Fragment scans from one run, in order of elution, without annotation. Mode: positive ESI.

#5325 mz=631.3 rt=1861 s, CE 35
m/z,INTENSITY
599.3,1.000
600.3,0.295

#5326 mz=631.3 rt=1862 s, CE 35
m/z,INTENSITY
600.3,1.000
599.6,0.262

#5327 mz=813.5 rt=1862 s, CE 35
m/z,INTENSITY
615.4,1.000
457.3,0.881
439.4,0.717
597.3,0.352
421.4,0.322
633.0,0.192
795.4,0.140
651.2,0.077
381.6,0.058
670.7,0.048
579.2,0.042

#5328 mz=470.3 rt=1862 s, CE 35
m/z,INTENSITY
362.9,1.000
303.9,0.382
327.1,0.380
249.1,0.280
231.1,0.271
362.2,0.246
344.9,0.226
452.3,0.117
303.2,0.104
309.2,0.098
247.9,0.083
283.2,0.049
424.6,0.042

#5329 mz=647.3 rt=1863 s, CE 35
m/z,INTENSITY
615.2,1.000
303.2,0.085
629.2,0.057
571.3,0.057
285.2,0.050

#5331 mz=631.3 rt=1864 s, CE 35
m/z,INTENSITY
599.2,1.000
600.2,0.293

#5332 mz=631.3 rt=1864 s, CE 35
m/z,INTENSITY
600.2,1.000

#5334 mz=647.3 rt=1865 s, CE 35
m/z,INTENSITY
615.2,1.000
303.3,0.096
571.4,0.068
629.3,0.048
285.2,0.045

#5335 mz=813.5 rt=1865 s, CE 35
m/z,INTENSITY
439.4,1.000
457.4,0.961
615.4,0.757
795.4,0.450
597.5,0.326
632.9,0.245
651.1,0.233
421.4,0.204
769.4,0.147
777.5,0.118
595.6,0.108
755.6,0.107
767.0,0.104
351.5,0.094
583.3,0.094
781.3,0.087
399.5,0.078
670.1,0.075
711.2,0.074
493.2,0.072
363.3,0.071
770.4,0.062
381.5,0.062
551.6,0.053
627.7,0.049
549.9,0.049
672.6,0.048
709.3,0.046
599.3,0.045
515.4,0.043
610.9,0.040
779.1,0.040

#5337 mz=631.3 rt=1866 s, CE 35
m/z,INTENSITY
599.2,1.000
600.2,0.291

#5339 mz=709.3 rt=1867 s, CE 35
m/z,INTENSITY
533.4,1.000

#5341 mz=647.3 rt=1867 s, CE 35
m/z,INTENSITY
615.2,1.000
629.2,0.104
303.2,0.078
603.4,0.051
571.3,0.050
285.2,0.045

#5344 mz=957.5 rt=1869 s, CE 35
m/z,INTENSITY
939.3,1.000
811.4,0.628
914.0,0.325
875.7,0.317
545.3,0.312
943.7,0.273
630.7,0.263
727.6,0.255
911.5,0.249
913.1,0.241
501.6,0.228
852.9,0.215
781.4,0.208
836.3,0.193
613.0,0.188
679.1,0.184
872.5,0.180
770.1,0.177
910.6,0.170
566.8,0.157
509.3,0.157
827.6,0.154
437.4,0.143
865.0,0.138
759.7,0.131
713.4,0.124
761.5,0.123
617.5,0.120
938.2,0.114
455.7,0.111
448.7,0.111
893.9,0.105
838.3,0.100
925.5,0.098
780.3,0.097
455.0,0.086

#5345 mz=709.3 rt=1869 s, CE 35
m/z,INTENSITY
533.3,1.000

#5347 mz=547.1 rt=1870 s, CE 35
m/z,INTENSITY
299.1,1.000
281.2,0.623
529.3,0.251
271.1,0.124
341.0,0.073
243.1,0.068
501.2,0.059
511.1,0.055
528.6,0.048

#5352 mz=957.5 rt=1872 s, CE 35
m/z,INTENSITY
926.2,1.000
620.3,0.860
631.4,0.796
812.0,0.770
815.6,0.712
924.8,0.704
936.1,0.663
914.5,0.639
650.7,0.542
795.7,0.531
796.9,0.493
556.5,0.481
455.1,0.476
752.0,0.444
898.3,0.417
614.4,0.414
613.4,0.412
715.4,0.385
539.4,0.384
722.2,0.377
548.3,0.368
615.9,0.364
755.6,0.352
584.7,0.330
714.5,0.307
626.4,0.301
688.5,0.294
623.5,0.282
754.5,0.281
710.2,0.277
492.6,0.271
622.1,0.269
659.7,0.268
940.7,0.265
557.6,0.264
768.5,0.256

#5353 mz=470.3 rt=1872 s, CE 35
m/z,INTENSITY
345.1,1.000
362.9,0.773
303.9,0.532
327.1,0.497
249.0,0.471
231.0,0.338
303.1,0.230
247.8,0.132
309.2,0.112
362.3,0.110
397.0,0.093
451.7,0.081
204.9,0.077
378.8,0.076
452.6,0.069
382.0,0.061
200.9,0.060
321.1,0.049
199.1,0.044
283.2,0.042
181.2,0.041
285.1,0.041

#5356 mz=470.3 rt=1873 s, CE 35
m/z,INTENSITY
362.8,1.000
345.2,0.950
304.0,0.579
327.2,0.539
303.2,0.378
249.2,0.352
231.0,0.325
248.5,0.280
344.5,0.168
309.2,0.125
396.9,0.118
452.3,0.101
283.2,0.084
205.1,0.082
285.1,0.066
282.1,0.065
326.5,0.063
213.0,0.062
201.2,0.061
382.2,0.056
247.4,0.049
321.0,0.049
379.2,0.043
181.2,0.040

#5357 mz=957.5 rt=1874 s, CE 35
m/z,INTENSITY
812.2,1.000
940.5,0.770
556.6,0.536
683.6,0.510
456.4,0.495
631.8,0.489
734.3,0.487
743.7,0.470
912.3,0.463
919.6,0.452
754.6,0.433
755.4,0.389
744.4,0.388
767.5,0.360
872.6,0.309
608.2,0.281
777.3,0.281
783.7,0.265
898.3,0.265
397.2,0.264
797.2,0.259
895.1,0.253
602.4,0.249
439.6,0.248
620.5,0.222
908.7,0.222
943.6,0.221
668.9,0.218
614.4,0.185
742.0,0.173
398.4,0.163
539.5,0.159
900.8,0.157
818.8,0.152
513.5,0.152
939.3,0.147

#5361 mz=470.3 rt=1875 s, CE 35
m/z,INTENSITY
362.9,1.000
345.0,0.953
303.8,0.584
327.1,0.426
231.0,0.422
249.0,0.397
303.1,0.216
362.2,0.147
248.1,0.126
309.2,0.112
205.0,0.102
397.0,0.085
378.9,0.081
285.1,0.070
283.2,0.054
346.0,0.054
304.8,0.049
321.0,0.043
213.0,0.041
451.4,0.040

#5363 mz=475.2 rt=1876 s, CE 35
m/z,INTENSITY
287.1,1.000
417.3,0.586
343.2,0.235
387.2,0.135
214.0,0.107
373.2,0.093
213.1,0.068

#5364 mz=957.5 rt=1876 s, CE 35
m/z,INTENSITY
937.1,1.000
456.2,0.401
796.5,0.395
812.4,0.319
940.7,0.317
802.7,0.175
614.3,0.152
632.4,0.149
672.4,0.148
746.8,0.144
926.7,0.139
365.7,0.138
913.5,0.138
895.3,0.137
756.4,0.124
931.1,0.124
559.3,0.119
556.8,0.117
467.7,0.108
914.7,0.097
555.6,0.097
541.3,0.096
892.9,0.084
654.7,0.080
618.5,0.073
892.1,0.071
609.4,0.069
613.4,0.067
510.7,0.065
908.3,0.064
557.8,0.063
438.5,0.061
362.1,0.056
822.5,0.055
473.5,0.054
933.8,0.050

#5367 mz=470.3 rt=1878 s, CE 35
m/z,INTENSITY
345.0,1.000
362.9,0.885
304.0,0.526
249.0,0.473
327.1,0.434
303.2,0.373
231.1,0.341
362.3,0.175
248.2,0.149
309.1,0.111
204.9,0.103
321.1,0.076
378.9,0.068
381.9,0.067
285.3,0.065
199.1,0.057
452.2,0.055
283.3,0.054
397.2,0.053
345.9,0.052
282.2,0.049
326.4,0.048
201.1,0.045
247.0,0.044
304.9,0.041
435.1,0.040

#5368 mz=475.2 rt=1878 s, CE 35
m/z,INTENSITY
287.1,1.000
417.2,0.588
343.1,0.271
214.1,0.150
387.2,0.140
373.3,0.098
213.1,0.078

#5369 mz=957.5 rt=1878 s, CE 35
m/z,INTENSITY
556.4,1.000
613.6,0.793
810.6,0.759
908.4,0.566
787.3,0.497
939.5,0.475
809.3,0.382
477.5,0.334
913.5,0.332
437.4,0.328
921.3,0.281
685.5,0.275
781.2,0.253
513.5,0.252
811.3,0.250
926.5,0.241
880.1,0.233
867.4,0.212
910.7,0.211
874.8,0.209
744.5,0.205
661.2,0.193
454.9,0.191
871.4,0.185
754.7,0.182
628.9,0.179
823.3,0.160
932.4,0.157
557.9,0.154
773.5,0.154
699.8,0.148
895.6,0.143
570.0,0.136
595.3,0.130
425.6,0.128
510.9,0.120

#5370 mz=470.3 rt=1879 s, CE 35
m/z,INTENSITY
363.9,1.000
346.2,0.905
304.2,0.650
453.3,0.525
345.1,0.504
328.2,0.471
249.0,0.461
305.0,0.417
362.9,0.389
232.1,0.269
303.3,0.229
231.0,0.225
310.3,0.201
250.1,0.180
327.2,0.157
427.3,0.146
397.8,0.126
435.2,0.125
204.9,0.105
248.1,0.100
309.3,0.097
383.2,0.097
362.1,0.096
283.1,0.096
378.9,0.095
206.0,0.088
379.9,0.086
322.1,0.082
367.4,0.080
425.4,0.079
212.9,0.078
335.2,0.075
454.1,0.074
430.2,0.073
209.2,0.067
443.2,0.056

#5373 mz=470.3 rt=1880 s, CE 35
m/z,INTENSITY
345.0,1.000
362.9,0.918
304.0,0.588
248.8,0.524
327.0,0.485
303.3,0.374
231.1,0.272
362.3,0.253
204.9,0.130
309.1,0.114
397.1,0.107
321.1,0.089
247.4,0.077
201.2,0.075
379.2,0.068
285.1,0.065
452.5,0.061
305.1,0.059
451.4,0.058
282.3,0.053
199.1,0.051
453.3,0.051
213.1,0.048
283.3,0.045
382.0,0.043
181.1,0.042
230.4,0.041

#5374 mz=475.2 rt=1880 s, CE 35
m/z,INTENSITY
287.1,1.000
417.3,0.624
343.2,0.255
387.3,0.134
214.0,0.107
373.3,0.088
213.1,0.080
401.2,0.042
344.0,0.041

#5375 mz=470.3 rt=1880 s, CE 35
m/z,INTENSITY
363.7,1.000
346.2,0.812
304.0,0.527
328.1,0.480
345.3,0.457
453.3,0.452
305.0,0.404
249.2,0.321
427.4,0.281
250.1,0.253
232.0,0.248
231.2,0.224
326.9,0.146
248.4,0.137
425.2,0.130
398.1,0.121
397.1,0.116
362.6,0.115
310.2,0.109
435.3,0.106
284.2,0.105
205.1,0.102
283.2,0.096
379.4,0.077
303.2,0.076
447.8,0.071
223.2,0.070
383.2,0.070
265.2,0.069
282.1,0.067
289.3,0.060
320.8,0.058
339.2,0.057
309.1,0.054
199.2,0.052
306.1,0.050

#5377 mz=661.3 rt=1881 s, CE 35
m/z,INTENSITY
629.2,1.000
317.3,0.113

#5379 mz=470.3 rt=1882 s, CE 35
m/z,INTENSITY
345.0,1.000
362.8,0.933
304.0,0.511
249.0,0.438
327.1,0.419
231.0,0.319
303.2,0.297
204.9,0.148
451.3,0.124
248.3,0.121
309.2,0.102
378.9,0.091
452.5,0.091
321.0,0.075
397.1,0.072
285.2,0.066
283.2,0.065
201.1,0.064
199.1,0.063
181.2,0.058
453.3,0.050
381.5,0.047
328.2,0.046
447.5,0.045
364.0,0.044
213.0,0.044
247.3,0.042
427.5,0.042
450.1,0.041

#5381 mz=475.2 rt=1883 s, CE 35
m/z,INTENSITY
287.1,1.000
417.3,0.619
343.2,0.298
387.3,0.134
373.3,0.133
214.1,0.100
213.1,0.099
457.2,0.064
241.2,0.046

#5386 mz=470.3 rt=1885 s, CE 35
m/z,INTENSITY
345.0,1.000
362.8,0.897
249.1,0.524
304.0,0.409
327.2,0.335
452.2,0.324
231.0,0.318
303.3,0.284
248.0,0.129
309.4,0.107
205.0,0.089
283.1,0.079
382.1,0.072
160.0,0.062
201.1,0.059
213.2,0.056
285.1,0.056
427.2,0.052
378.8,0.051
321.0,0.048
326.6,0.047
325.2,0.046
305.1,0.045
426.2,0.044
434.1,0.044
361.7,0.043
435.1,0.043
418.9,0.042
143.0,0.041

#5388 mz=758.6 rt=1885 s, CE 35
m/z,INTENSITY
715.9,1.000
740.4,0.724
457.2,0.411
714.6,0.284
487.0,0.244
598.5,0.241
502.4,0.233
748.8,0.226
722.8,0.224
715.2,0.211
741.6,0.188
555.0,0.178
570.4,0.175
640.5,0.174
672.9,0.171
553.4,0.161
383.4,0.148
617.2,0.146
733.3,0.134
575.7,0.131
441.9,0.131
685.4,0.129
618.6,0.127
679.4,0.123
713.8,0.114
711.8,0.113
739.6,0.107
671.5,0.106
438.4,0.105
694.1,0.102
625.8,0.100
624.8,0.099
622.0,0.099
597.3,0.096
412.9,0.096
579.9,0.087

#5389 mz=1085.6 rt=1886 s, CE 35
m/z,INTENSITY
1067.4,1.000
1053.3,0.485
1070.3,0.469
774.1,0.337
717.0,0.311
835.4,0.247
999.4,0.227
882.3,0.222
1045.1,0.221
433.1,0.218
776.5,0.201
987.2,0.126
800.5,0.118
1068.1,0.102
895.4,0.096
481.5,0.087
733.5,0.072
679.4,0.062
983.8,0.058
905.7,0.041

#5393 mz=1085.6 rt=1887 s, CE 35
m/z,INTENSITY
1067.6,1.000
885.3,0.899
1000.1,0.634
1049.9,0.407
693.2,0.397
587.3,0.391
1041.6,0.342
691.7,0.324
957.0,0.309
717.7,0.305
1066.7,0.292
913.9,0.285
1014.3,0.223
777.5,0.178
965.2,0.173
554.4,0.173
924.6,0.160
821.5,0.125
509.4,0.120
1039.6,0.120
999.3,0.105

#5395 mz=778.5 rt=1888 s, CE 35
m/z,INTENSITY
760.6,1.000
635.6,0.726
500.3,0.458
496.9,0.453
729.1,0.433
746.4,0.356
518.4,0.279
742.3,0.277
660.6,0.263
684.4,0.239
734.5,0.226
742.9,0.201
544.1,0.177
731.9,0.174
762.0,0.169
736.4,0.167
744.2,0.167
323.5,0.163
473.2,0.145
544.9,0.138
733.7,0.136
439.0,0.132
433.5,0.130
558.7,0.125
301.1,0.123
635.0,0.121
329.2,0.109
733.1,0.107
750.9,0.105
735.4,0.104
622.2,0.103
691.5,0.103
703.6,0.102
429.5,0.100
715.1,0.094
631.5,0.092

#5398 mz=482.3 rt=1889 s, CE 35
m/z,INTENSITY
464.7,1.000
446.8,0.821
217.0,0.154
335.1,0.120
231.1,0.090
376.8,0.079
428.7,0.067
463.3,0.058
359.1,0.051
317.0,0.040

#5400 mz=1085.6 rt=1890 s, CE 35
m/z,INTENSITY
1041.4,1.000
1000.6,0.940
995.3,0.809
952.6,0.732
915.2,0.697
837.4,0.599
1055.5,0.586
849.1,0.498
1067.4,0.494
847.3,0.470
708.2,0.448
673.0,0.447
879.7,0.415
527.9,0.404
629.7,0.383
936.5,0.377
949.7,0.372
979.7,0.368
916.1,0.303
815.4,0.248
925.6,0.243
1035.3,0.234
689.5,0.227
761.7,0.174
935.3,0.168
894.1,0.155
751.5,0.140
1009.7,0.087
1025.9,0.080

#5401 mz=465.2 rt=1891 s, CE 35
m/z,INTENSITY
446.9,1.000
171.2,0.755
447.9,0.160
217.2,0.127
429.4,0.114
172.2,0.113
351.4,0.109
383.3,0.104
407.3,0.102
419.2,0.076
293.3,0.076
248.9,0.066
421.5,0.061
231.1,0.060
446.1,0.060
377.4,0.051
345.2,0.050
321.3,0.047
367.3,0.043
398.9,0.042
341.2,0.042
307.4,0.040

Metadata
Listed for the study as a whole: Medicago truncatula, blank sample
Acquired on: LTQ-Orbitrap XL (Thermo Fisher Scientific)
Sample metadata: treatment: 34S-labeled; tissue: shoot; organism: Medicago truncatula; cultivar: Jemalong A17
Project: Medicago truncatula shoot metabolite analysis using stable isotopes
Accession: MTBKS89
